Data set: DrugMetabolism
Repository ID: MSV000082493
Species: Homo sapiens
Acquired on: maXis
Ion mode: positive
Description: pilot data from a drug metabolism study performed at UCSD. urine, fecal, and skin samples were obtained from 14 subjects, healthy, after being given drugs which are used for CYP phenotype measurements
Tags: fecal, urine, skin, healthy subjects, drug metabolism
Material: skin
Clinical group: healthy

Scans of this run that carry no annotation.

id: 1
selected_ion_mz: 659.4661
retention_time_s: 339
peak_list:
  81.027: 25
  99.075: 45
  115.077: 15
  116.077: 16
  117.087: 46
  118.090: 26
  157.097: 26
  175.131: 43
  185.165: 15
  186.118: 43
  215.141: 33
  244.161: 73
  247.831: 16
  273.187: 17
  291.222: 33
  302.704: 19
  331.204: 15
  333.177: 15
  363.264: 15
  379.313: 15
  389.251: 27
  407.269: 15
  467.814: 19
  505.346: 18
  515.429: 18
  563.385: 38
  564.390: 18
  589.356: 15
  621.412: 21
  656.081: 17
  656.416: 64
  656.757: 19
  656.926: 28
  657.426: 30
  657.489: 100
  659.473: 41

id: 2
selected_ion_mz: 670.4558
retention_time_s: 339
peak_list:
  113.131: 3
  117.089: 4
  233.194: 3
  273.189: 3
  283.256: 3
  285.276: 3
  294.023: 2
  329.301: 3
  353.154: 3
  365.137: 3
  369.805: 2
  423.381: 3
  465.363: 3
  473.410: 2
  503.321: 3
  552.351: 2
  666.963: 4
  667.368: 5
  667.451: 10
  667.784: 9
  668.116: 3
  668.385: 4
  668.442: 4
  668.500: 8
  668.916: 3
  670.454: 100

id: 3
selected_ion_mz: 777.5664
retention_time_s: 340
peak_list:
  81.028: 1
  121.062: 1
  186.076: 1
  206.138: 1
  207.132: 1
  209.143: 1
  257.241: 1
  258.189: 1
  265.100: 1
  287.107: 1
  365.144: 1
  377.212: 1
  380.736: 1
  404.216: 1
  407.363: 1
  429.339: 1
  435.306: 1
  438.292: 2
  461.341: 1
  466.377: 1
  496.845: 1
  533.032: 1
  554.370: 1
  612.438: 1
  633.903: 1
  667.114: 2
  679.460: 1
  768.593: 1
  773.493: 1
  773.539: 2
  773.616: 1
  774.503: 3
  775.009: 2
  775.400: 1
  775.552: 8
  777.571: 100

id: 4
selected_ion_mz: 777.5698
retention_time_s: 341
peak_list:
  99.076: 1
  117.088: 2
  136.034: 1
  157.117: 1
  184.084: 1
  186.117: 1
  205.108: 1
  205.149: 1
  325.218: 1
  337.104: 1
  344.935: 1
  371.107: 1
  377.340: 1
  379.234: 1
  380.751: 1
  420.310: 2
  461.409: 1
  462.326: 2
  524.368: 1
  525.362: 1
  556.830: 1
  563.857: 1
  607.485: 1
  612.931: 1
  742.547: 1
  756.596: 1
  773.513: 2
  773.605: 1
  774.507: 2
  774.557: 4
  774.612: 1
  774.709: 1
  775.454: 1
  775.543: 10
  775.601: 1
  777.569: 100

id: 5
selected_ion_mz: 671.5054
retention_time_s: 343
peak_list:
  99.077: 3
  121.008: 3
  175.136: 5
  189.065: 3
  233.174: 3
  263.155: 4
  267.271: 3
  293.208: 5
  319.244: 3
  325.196: 3
  330.224: 3
  337.117: 2
  345.030: 3
  360.072: 3
  366.151: 2
  371.200: 2
  392.155: 3
  409.280: 3
  429.283: 6
  430.243: 4
  475.402: 3
  506.355: 3
  508.287: 3
  572.123: 3
  579.451: 2
  587.406: 3
  651.534: 4
  667.466: 3
  667.788: 10
  668.127: 9
  668.503: 8
  669.100: 3
  669.447: 46
  669.947: 34
  671.505: 100

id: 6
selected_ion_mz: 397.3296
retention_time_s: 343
peak_list:
  101.092: 2
  142.994: 2
  159.111: 9
  163.111: 2
  165.163: 3
  174.140: 4
  175.110: 3
  176.984: 2
  186.000: 2
  199.075: 3
  211.201: 3
  223.105: 2
  233.220: 3
  240.201: 3
  245.123: 3
  253.064: 2
  261.220: 3
  268.071: 2
  270.203: 2
  287.269: 3
  289.181: 2
  289.287: 3
  296.170: 2
  296.261: 2
  299.161: 2
  300.778: 3
  307.162: 2
  335.252: 3
  336.214: 2
  337.004: 3
  337.110: 4
  353.363: 3
  377.996: 3
  395.243: 3
  395.369: 9
  397.332: 100

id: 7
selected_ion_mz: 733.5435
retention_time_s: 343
peak_list:
  87.049: 1
  87.080: 1
  95.052: 1
  99.076: 1
  155.093: 1
  166.120: 1
  173.117: 1
  186.119: 2
  206.145: 1
  233.174: 1
  247.831: 1
  252.115: 1
  253.175: 1
  257.248: 1
  290.172: 1
  291.158: 1
  295.124: 1
  305.212: 1
  337.106: 3
  350.204: 1
  365.133: 1
  421.230: 2
  463.368: 1
  475.265: 1
  510.385: 1
  529.355: 1
  613.736: 1
  699.446: 1
  712.558: 1
  713.331: 1
  729.489: 2
  730.412: 1
  730.485: 2
  730.961: 1
  731.515: 7
  733.542: 100

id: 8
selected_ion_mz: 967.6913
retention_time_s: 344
peak_list:
  99.078: 1
  101.090: 4
  137.056: 1
  186.124: 1
  201.150: 2
  233.175: 2
  258.169: 1
  289.012: 1
  359.174: 2
  399.325: 1
  417.316: 1
  444.355: 1
  468.809: 1
  474.329: 1
  481.389: 1
  489.059: 1
  495.120: 1
  500.262: 2
  505.349: 2
  520.323: 1
  535.319: 2
  565.339: 1
  621.482: 1
  629.208: 1
  633.498: 1
  729.485: 1
  737.357: 1
  834.261: 1
  878.554: 2
  941.074: 1
  944.609: 1
  963.678: 4
  963.725: 2
  964.637: 2
  965.669: 5
  967.689: 100

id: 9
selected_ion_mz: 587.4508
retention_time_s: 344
peak_list:
  123.039: 2
  124.116: 2
  154.073: 1
  155.062: 2
  177.161: 2
  201.164: 2
  209.063: 2
  215.206: 2
  227.954: 2
  231.061: 2
  231.213: 2
  253.189: 2
  281.269: 1
  286.180: 2
  335.185: 2
  337.109: 2
  341.285: 2
  345.270: 2
  357.282: 1
  362.233: 2
  396.289: 2
  442.294: 2
  458.316: 1
  461.930: 2
  545.253: 2
  558.008: 4
  558.060: 1
  581.591: 2
  584.295: 2
  584.424: 3
  585.267: 2
  585.356: 4
  585.392: 5
  585.433: 6
  585.512: 2
  587.451: 100

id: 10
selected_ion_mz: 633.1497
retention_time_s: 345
peak_list:
  87.037: 8
  117.085: 4
  121.064: 4
  151.110: 3
  160.118: 2
  166.124: 5
  173.073: 2
  177.129: 2
  181.061: 2
  199.132: 3
  210.026: 2
  215.147: 3
  223.069: 4
  225.039: 2
  225.068: 5
  249.142: 3
  299.064: 2
  300.062: 4
  355.075: 4
  357.064: 8
  371.103: 4
  373.097: 8
  373.132: 3
  374.086: 2
  381.324: 2
  386.231: 2
  425.310: 4
  441.373: 3
  539.359: 3
  595.190: 2
  629.461: 4
  630.421: 3
  630.466: 5
  631.415: 8
  631.475: 6
  633.150: 100

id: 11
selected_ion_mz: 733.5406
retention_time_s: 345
peak_list:
  82.070: 2
  89.055: 2
  102.066: 2
  108.079: 3
  117.044: 2
  117.088: 2
  119.101: 2
  173.077: 2
  175.131: 2
  210.116: 2
  219.140: 2
  233.175: 2
  263.167: 2
  321.133: 3
  337.113: 5
  366.124: 2
  409.251: 2
  421.235: 3
  483.366: 3
  484.334: 3
  495.332: 2
  496.845: 2
  517.456: 2
  569.058: 2
  647.466: 2
  699.477: 2
  712.489: 2
  719.413: 2
  729.515: 6
  730.448: 4
  730.487: 5
  730.511: 6
  730.987: 2
  731.460: 5
  731.520: 8
  733.546: 100

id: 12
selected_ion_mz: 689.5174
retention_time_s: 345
peak_list:
  117.086: 3
  141.125: 2
  157.118: 2
  159.137: 1
  175.128: 2
  179.107: 2
  186.121: 8
  204.153: 1
  233.098: 1
  233.176: 3
  249.023: 2
  250.144: 2
  265.144: 1
  274.188: 2
  302.202: 1
  337.108: 1
  360.333: 1
  365.122: 1
  365.308: 2
  447.293: 3
  461.315: 1
  472.153: 1
  524.410: 2
  524.914: 2
  526.437: 1
  561.357: 2
  633.192: 2
  645.345: 2
  686.453: 3
  686.470: 3
  686.524: 1
  686.588: 2
  687.323: 1
  687.371: 2
  687.472: 5
  689.519: 100

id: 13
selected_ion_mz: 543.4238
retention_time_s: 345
peak_list:
  99.078: 1
  100.118: 1
  141.175: 1
  153.083: 1
  181.080: 1
  189.072: 1
  203.104: 1
  207.158: 1
  209.110: 1
  233.088: 1
  237.222: 1
  245.142: 1
  254.146: 1
  268.156: 1
  286.225: 1
  299.262: 1
  316.141: 1
  322.165: 1
  325.165: 1
  329.301: 1
  337.109: 2
  363.701: 1
  410.142: 1
  457.332: 1
  485.257: 1
  488.748: 1
  524.397: 1
  524.470: 1
  527.366: 1
  531.252: 2
  540.368: 2
  540.414: 3
  540.786: 1
  541.357: 5
  541.400: 3
  543.424: 100

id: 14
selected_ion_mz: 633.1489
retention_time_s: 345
peak_list:
  87.039: 36
  101.055: 7
  103.075: 8
  117.088: 14
  137.057: 8
  137.104: 10
  175.127: 7
  190.103: 8
  223.057: 8
  224.171: 9
  233.174: 11
  234.207: 10
  246.146: 11
  261.116: 13
  273.186: 8
  293.129: 7
  299.084: 8
  303.110: 8
  324.340: 11
  337.168: 8
  355.991: 9
  357.063: 8
  367.268: 8
  371.105: 14
  381.202: 9
  384.254: 8
  426.383: 9
  441.232: 9
  441.330: 9
  531.291: 8
  535.367: 9
  629.463: 23
  630.447: 35
  630.907: 12
  631.460: 26
  633.151: 100

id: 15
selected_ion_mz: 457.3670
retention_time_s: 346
peak_list:
  95.083: 6
  111.112: 7
  121.093: 7
  133.097: 7
  133.112: 7
  149.062: 15
  165.052: 6
  186.075: 7
  187.138: 9
  193.119: 6
  203.172: 16
  213.145: 6
  219.099: 7
  219.211: 7
  221.116: 7
  221.156: 7
  233.051: 8
  237.168: 8
  243.214: 15
  244.212: 11
  301.211: 13
  340.284: 10
  375.207: 8
  381.354: 9
  403.219: 7
  409.109: 8
  411.361: 8
  412.370: 7
  439.360: 100
  440.324: 7
  440.357: 20
  441.348: 8
  455.210: 7
  455.344: 7
  455.380: 11
  457.372: 63

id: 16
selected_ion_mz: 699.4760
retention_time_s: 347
peak_list:
  89.055: 2
  116.982: 2
  123.076: 2
  133.074: 2
  163.070: 3
  173.128: 2
  182.047: 3
  186.119: 2
  215.149: 4
  227.158: 2
  232.115: 3
  256.234: 3
  271.262: 3
  283.047: 2
  285.129: 2
  331.210: 3
  337.105: 11
  348.254: 2
  385.244: 2
  401.226: 3
  419.319: 2
  443.275: 2
  449.202: 2
  464.835: 3
  530.350: 2
  603.051: 2
  660.299: 3
  688.483: 5
  696.457: 4
  696.517: 3
  696.650: 2
  696.959: 2
  697.433: 2
  697.484: 7
  697.560: 6
  699.479: 100

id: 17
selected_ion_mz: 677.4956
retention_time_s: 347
peak_list:
  99.076: 6
  108.080: 17
  115.070: 5
  117.089: 19
  137.105: 10
  175.131: 17
  195.145: 6
  199.090: 3
  203.081: 3
  204.155: 7
  205.154: 4
  231.162: 5
  233.172: 16
  247.831: 3
  249.159: 3
  262.194: 4
  262.222: 3
  271.098: 2
  291.219: 12
  321.116: 3
  337.105: 67
  338.107: 8
  349.258: 5
  351.235: 3
  365.136: 100
  366.139: 17
  460.804: 3
  497.367: 3
  506.359: 3
  541.391: 5
  599.446: 4
  656.469: 3
  674.431: 3
  674.485: 3
  674.941: 4
  675.498: 6

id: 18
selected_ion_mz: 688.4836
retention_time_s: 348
peak_list:
  81.027: 28
  101.098: 9
  115.071: 16
  117.087: 39
  157.099: 18
  157.123: 19
  175.131: 38
  185.112: 12
  186.122: 45
  206.136: 9
  215.143: 58
  233.174: 23
  235.156: 10
  244.166: 68
  273.187: 31
  292.215: 9
  302.206: 22
  313.196: 12
  331.211: 18
  342.210: 8
  389.248: 46
  390.260: 12
  445.294: 10
  447.301: 19
  505.324: 9
  563.364: 9
  621.414: 17
  677.437: 10
  679.454: 18
  685.428: 22
  685.477: 37
  685.518: 23
  685.618: 9
  686.446: 100
  686.950: 71
  688.490: 12

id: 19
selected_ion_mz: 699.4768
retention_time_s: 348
peak_list:
  95.081: 2
  109.025: 2
  157.104: 2
  217.088: 2
  239.237: 1
  244.166: 3
  247.091: 2
  255.166: 2
  265.253: 2
  276.164: 2
  281.216: 2
  302.202: 3
  331.225: 3
  337.104: 5
  355.063: 1
  360.215: 2
  374.003: 2
  397.158: 2
  409.765: 1
  410.111: 2
  429.088: 2
  447.278: 2
  513.176: 2
  578.683: 1
  619.431: 2
  679.460: 2
  695.549: 2
  696.537: 3
  696.998: 4
  697.506: 3
  697.568: 2
  697.638: 2
  699.476: 100

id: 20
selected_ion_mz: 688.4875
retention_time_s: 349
peak_list:
  81.027: 13
  87.041: 12
  115.069: 10
  117.088: 30
  137.102: 12
  157.103: 35
  175.130: 41
  185.114: 11
  186.122: 88
  215.141: 29
  233.176: 27
  243.157: 15
  244.163: 16
  255.162: 16
  262.194: 14
  273.187: 55
  291.215: 11
  302.205: 27
  337.115: 10
  389.252: 30
  390.257: 11
  429.282: 10
  447.293: 40
  505.336: 21
  533.381: 10
  563.380: 18
  603.403: 9
  622.427: 13
  643.598: 9
  679.471: 9
  685.471: 47
  685.543: 21
  686.364: 11
  686.455: 100
  686.951: 71
  688.495: 21

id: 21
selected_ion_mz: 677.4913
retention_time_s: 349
peak_list:
  99.078: 2
  101.094: 2
  108.082: 10
  115.073: 4
  117.089: 9
  137.104: 7
  157.098: 3
  157.115: 2
  159.127: 2
  166.123: 3
  175.133: 15
  176.130: 3
  195.161: 4
  204.153: 7
  225.175: 4
  233.175: 8
  262.190: 4
  272.038: 2
  291.219: 4
  292.220: 3
  300.218: 2
  337.105: 42
  338.107: 5
  365.136: 100
  366.139: 12
  367.251: 2
  674.502: 2
  675.390: 3
  675.443: 4
  675.490: 5

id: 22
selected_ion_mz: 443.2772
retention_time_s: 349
peak_list:
  89.054: 4
  97.095: 4
  98.104: 4
  115.072: 4
  125.129: 4
  126.985: 5
  135.119: 6
  149.131: 3
  150.123: 5
  152.093: 3
  157.123: 8
  179.100: 4
  203.174: 4
  204.189: 4
  205.202: 4
  207.137: 7
  209.149: 4
  219.206: 4
  251.174: 4
  289.221: 4
  308.149: 4
  309.133: 4
  311.268: 5
  333.278: 5
  346.290: 3
  367.279: 4
  367.342: 3
  378.196: 4
  381.316: 5
  381.342: 6
  393.917: 4
  423.365: 5
  440.340: 7
  441.315: 7
  441.373: 100
  443.279: 95

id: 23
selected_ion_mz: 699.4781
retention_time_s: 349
peak_list:
  87.077: 2
  99.108: 1
  102.069: 3
  117.087: 2
  123.068: 2
  157.100: 1
  215.145: 5
  225.044: 1
  226.122: 2
  228.139: 2
  252.154: 1
  278.281: 1
  279.099: 1
  283.266: 2
  337.106: 6
  338.107: 3
  385.221: 2
  385.263: 2
  389.274: 2
  389.745: 1
  401.235: 2
  418.287: 2
  447.289: 2
  553.365: 1
  575.461: 2
  671.097: 2
  674.834: 2
  676.636: 2
  696.460: 5
  696.509: 2
  697.342: 1
  697.461: 4
  697.552: 2
  699.475: 100

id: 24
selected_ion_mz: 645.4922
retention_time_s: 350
peak_list:
  83.042: 1
  87.038: 2
  89.057: 1
  99.077: 2
  108.082: 1
  117.086: 6
  118.092: 1
  133.108: 1
  133.970: 1
  137.104: 3
  166.128: 3
  175.130: 2
  207.095: 2
  207.118: 1
  225.114: 1
  240.125: 1
  262.203: 2
  291.187: 2
  299.292: 1
  317.171: 1
  337.103: 9
  365.134: 2
  391.230: 1
  465.792: 1
  483.354: 2
  542.327: 1
  614.017: 1
  628.526: 2
  641.462: 3
  642.425: 15
  642.549: 2
  642.750: 1
  642.927: 5
  643.442: 8
  643.601: 2
  645.493: 100

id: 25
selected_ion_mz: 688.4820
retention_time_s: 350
peak_list:
  81.027: 24
  117.089: 52
  133.083: 24
  156.095: 35
  157.100: 49
  175.132: 45
  185.114: 41
  186.123: 75
  214.139: 25
  215.145: 84
  233.174: 90
  243.149: 27
  244.159: 67
  271.184: 26
  272.178: 41
  273.186: 47
  291.146: 27
  291.211: 24
  302.207: 51
  329.194: 24
  360.255: 38
  389.247: 57
  429.276: 25
  447.281: 34
  505.325: 39
  561.345: 24
  621.414: 76
  677.442: 26
  679.462: 73
  684.964: 50
  685.449: 57
  685.495: 100
  685.962: 41
  686.448: 94
  686.494: 66
  686.951: 27

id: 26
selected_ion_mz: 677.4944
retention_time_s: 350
peak_list:
  99.077: 3
  108.082: 5
  115.073: 6
  117.087: 12
  137.103: 10
  157.119: 5
  175.130: 9
  195.147: 5
  204.154: 7
  233.177: 6
  249.053: 2
  262.195: 4
  267.267: 2
  278.146: 2
  278.944: 2
  291.197: 2
  320.243: 2
  329.947: 3
  337.106: 41
  338.113: 8
  357.143: 2
  365.135: 100
  366.140: 18
  425.302: 4
  462.319: 2
  674.479: 3
  675.455: 6
  675.501: 6
  675.950: 2

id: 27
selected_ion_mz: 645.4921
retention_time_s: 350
peak_list:
  87.036: 1
  99.076: 2
  101.092: 2
  102.093: 1
  108.083: 4
  117.086: 5
  124.078: 1
  135.098: 1
  137.104: 2
  157.122: 2
  166.124: 2
  195.152: 1
  196.149: 1
  233.173: 2
  237.148: 1
  243.151: 1
  257.242: 1
  273.145: 1
  291.192: 1
  305.149: 1
  313.700: 1
  337.104: 7
  338.105: 1
  426.308: 1
  493.419: 1
  568.314: 1
  641.925: 2
  642.428: 14
  642.498: 2
  642.922: 8
  643.415: 4
  643.487: 4
  643.583: 1
  643.919: 2
  643.952: 2
  645.489: 100

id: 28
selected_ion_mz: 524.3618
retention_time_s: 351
peak_list:
  109.049: 2
  125.066: 3
  153.030: 3
  153.082: 2
  158.154: 3
  168.105: 3
  173.154: 4
  175.122: 2
  185.131: 3
  199.123: 2
  207.170: 2
  215.073: 2
  232.198: 2
  243.187: 3
  264.849: 3
  277.219: 2
  279.154: 3
  282.284: 2
  295.301: 2
  307.095: 2
  337.075: 3
  337.105: 4
  337.883: 3
  357.248: 2
  366.329: 3
  466.198: 3
  469.167: 4
  508.368: 2
  508.442: 2
  509.395: 4
  514.384: 2
  521.314: 3
  521.798: 2
  522.362: 4
  522.597: 18
  524.362: 100

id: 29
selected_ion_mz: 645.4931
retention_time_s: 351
peak_list:
  87.042: 3
  108.080: 7
  115.071: 4
  117.087: 15
  127.111: 2
  137.004: 3
  138.005: 2
  155.102: 3
  173.120: 2
  175.134: 8
  195.147: 2
  198.071: 3
  199.150: 2
  200.982: 2
  201.119: 2
  211.107: 2
  213.248: 2
  233.180: 5
  291.161: 2
  291.218: 4
  307.147: 2
  337.107: 26
  350.260: 2
  353.167: 2
  365.133: 2
  366.131: 2
  391.306: 5
  392.919: 2
  556.324: 2
  576.381: 2
  642.441: 8
  642.470: 8
  642.919: 12
  643.462: 12
  643.581: 9
  645.489: 100

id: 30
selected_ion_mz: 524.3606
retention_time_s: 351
peak_list:
  81.026: 2
  89.054: 2
  97.095: 2
  117.960: 2
  124.076: 2
  133.084: 5
  134.087: 2
  137.128: 2
  139.150: 3
  147.121: 2
  153.094: 2
  177.116: 3
  209.086: 2
  221.079: 2
  235.131: 2
  239.180: 2
  260.845: 2
  270.313: 3
  277.224: 2
  288.980: 2
  291.053: 2
  338.108: 2
  352.168: 2
  386.277: 2
  401.170: 2
  441.214: 2
  504.362: 2
  508.413: 2
  516.182: 2
  521.345: 3
  521.412: 3
  521.481: 2
  522.407: 4
  522.555: 3
  522.598: 27
  524.361: 100

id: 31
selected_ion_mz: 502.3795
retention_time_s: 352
peak_list:
  101.091: 13
  107.082: 6
  115.072: 11
  115.107: 19
  116.111: 8
  117.087: 64
  118.094: 21
  133.081: 9
  173.150: 11
  175.136: 14
  177.111: 6
  181.084: 7
  182.149: 6
  197.095: 6
  231.164: 8
  233.173: 34
  249.144: 6
  249.190: 6
  277.147: 7
  283.114: 7
  291.221: 17
  337.103: 12
  365.141: 6
  429.138: 8
  430.040: 6
  439.323: 6
  439.359: 14
  440.362: 7
  458.000: 6
  459.308: 7
  479.355: 11
  480.354: 18
  499.238: 18
  499.398: 100
  500.327: 14
  500.402: 22

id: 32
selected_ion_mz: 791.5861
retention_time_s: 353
peak_list:
  83.080: 2
  88.045: 2
  115.074: 2
  125.096: 3
  157.127: 3
  175.122: 3
  211.144: 2
  215.161: 2
  222.082: 2
  244.164: 3
  267.175: 2
  303.712: 2
  317.211: 2
  338.109: 3
  352.222: 2
  365.145: 2
  365.218: 2
  394.359: 2
  409.263: 2
  427.298: 2
  477.335: 3
  477.375: 3
  486.682: 2
  545.233: 2
  619.491: 2
  646.480: 2
  670.963: 2
  701.443: 2
  703.955: 2
  774.516: 2
  787.554: 3
  788.007: 3
  789.450: 2
  789.517: 4
  789.569: 2
  791.586: 100

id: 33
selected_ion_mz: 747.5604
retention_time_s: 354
peak_list:
  89.056: 1
  117.086: 4
  149.059: 1
  153.049: 1
  165.097: 1
  209.088: 1
  215.142: 3
  217.103: 1
  219.158: 1
  236.163: 2
  244.160: 2
  261.119: 2
  302.211: 1
  309.197: 1
  313.202: 1
  331.739: 2
  336.259: 1
  337.106: 2
  377.225: 2
  407.277: 1
  442.343: 1
  443.105: 1
  468.428: 2
  592.464: 1
  599.412: 2
  661.913: 1
  731.642: 1
  743.547: 2
  744.497: 2
  744.852: 4
  745.013: 2
  745.184: 4
  745.534: 8
  745.851: 3
  745.948: 2
  747.559: 100

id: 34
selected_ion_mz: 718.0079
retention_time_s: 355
peak_list:
  81.026: 15
  99.078: 15
  115.070: 21
  117.086: 36
  157.120: 17
  175.130: 37
  177.137: 18
  178.122: 10
  185.115: 10
  186.122: 100
  215.151: 34
  233.173: 17
  244.167: 49
  272.178: 11
  273.190: 32
  302.210: 39
  313.195: 29
  331.226: 32
  331.730: 12
  337.101: 10
  360.253: 11
  370.172: 11
  389.260: 28
  447.300: 53
  448.304: 12
  503.322: 19
  505.335: 20
  561.347: 11
  563.381: 34
  621.424: 18
  622.421: 14
  677.428: 12
  679.466: 22
  680.468: 25
  715.476: 16
  715.525: 26

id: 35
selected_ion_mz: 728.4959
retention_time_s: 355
peak_list:
  85.095: 1
  87.039: 1
  99.071: 1
  108.081: 3
  117.086: 3
  158.123: 2
  186.123: 4
  191.130: 2
  221.137: 2
  233.173: 2
  244.163: 3
  273.190: 2
  289.208: 1
  337.107: 26
  338.110: 8
  365.161: 2
  411.243: 2
  411.355: 2
  414.264: 2
  415.315: 2
  415.351: 3
  505.344: 3
  543.230: 2
  551.334: 2
  571.394: 1
  669.525: 2
  685.443: 2
  724.466: 2
  724.547: 2
  724.956: 3
  725.388: 2
  725.512: 8
  726.018: 7
  726.433: 3
  726.525: 4
  728.496: 100

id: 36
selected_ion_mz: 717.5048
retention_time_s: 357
peak_list:
  81.025: 40
  99.077: 32
  101.091: 17
  117.088: 100
  157.103: 21
  175.132: 63
  185.115: 49
  186.123: 61
  197.114: 16
  214.140: 27
  215.140: 19
  215.160: 27
  233.174: 42
  244.162: 65
  273.184: 98
  291.226: 20
  302.205: 54
  313.199: 16
  331.226: 32
  387.243: 16
  389.247: 42
  443.271: 17
  445.276: 27
  447.297: 39
  448.293: 18
  505.339: 62
  561.362: 24
  563.385: 23
  564.379: 20
  621.411: 36
  679.457: 22
  680.460: 18
  713.971: 27
  715.486: 23
  715.528: 42
  717.503: 15

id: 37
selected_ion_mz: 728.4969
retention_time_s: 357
peak_list:
  77.056: 1
  108.083: 2
  117.087: 2
  118.092: 1
  125.043: 1
  159.143: 1
  175.129: 1
  177.109: 2
  178.117: 1
  186.126: 3
  197.237: 1
  215.148: 2
  227.133: 1
  233.176: 2
  288.037: 1
  318.220: 1
  329.318: 2
  331.737: 1
  337.097: 4
  338.113: 2
  397.379: 2
  411.237: 1
  567.388: 1
  705.337: 1
  715.494: 2
  719.496: 1
  724.963: 2
  725.449: 2
  725.504: 5
  725.543: 3
  726.020: 5
  726.177: 1
  726.494: 4
  726.976: 2
  728.495: 100

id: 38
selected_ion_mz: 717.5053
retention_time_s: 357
peak_list:
  108.081: 23
  115.072: 59
  117.085: 61
  157.120: 21
  173.079: 16
  175.132: 14
  185.112: 31
  186.122: 100
  206.138: 23
  215.145: 42
  233.170: 48
  244.175: 59
  273.187: 24
  302.201: 40
  311.190: 28
  312.220: 14
  328.767: 17
  329.192: 13
  331.731: 21
  337.114: 14
  360.252: 17
  389.248: 27
  390.259: 14
  445.280: 17
  447.293: 21
  503.323: 20
  505.328: 14
  543.377: 20
  561.358: 17
  563.389: 29
  679.473: 33
  713.982: 41
  714.477: 48
  714.531: 16
  714.972: 17
  715.528: 42

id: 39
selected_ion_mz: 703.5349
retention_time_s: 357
peak_list:
  81.027: 2
  87.039: 2
  99.076: 3
  101.091: 2
  108.084: 6
  115.066: 3
  117.088: 11
  137.102: 4
  146.105: 2
  157.119: 3
  159.117: 2
  159.134: 3
  166.123: 2
  175.132: 7
  176.967: 2
  177.113: 2
  204.152: 4
  233.174: 7
  234.172: 3
  258.168: 2
  282.716: 2
  283.263: 2
  291.158: 2
  291.218: 5
  292.223: 3
  337.107: 3
  360.759: 2
  365.135: 12
  366.142: 2
  484.381: 2
  521.802: 2
  569.368: 2
  636.196: 2
  700.500: 2
  701.520: 6
  703.534: 100

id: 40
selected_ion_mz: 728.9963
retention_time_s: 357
peak_list:
  99.075: 2
  108.083: 2
  157.099: 2
  176.792: 3
  177.087: 2
  177.124: 2
  186.123: 4
  201.112: 2
  206.141: 2
  215.152: 4
  233.181: 6
  243.233: 2
  273.187: 3
  306.217: 2
  337.107: 3
  351.181: 2
  414.393: 3
  507.380: 2
  543.392: 3
  572.907: 3
  679.466: 3
  692.115: 3
  701.644: 2
  717.512: 4
  722.533: 3
  724.949: 3
  725.501: 10
  725.564: 3
  725.838: 3
  726.009: 4
  726.513: 9
  726.628: 5
  726.996: 4
  727.377: 4
  727.490: 40
  729.000: 100
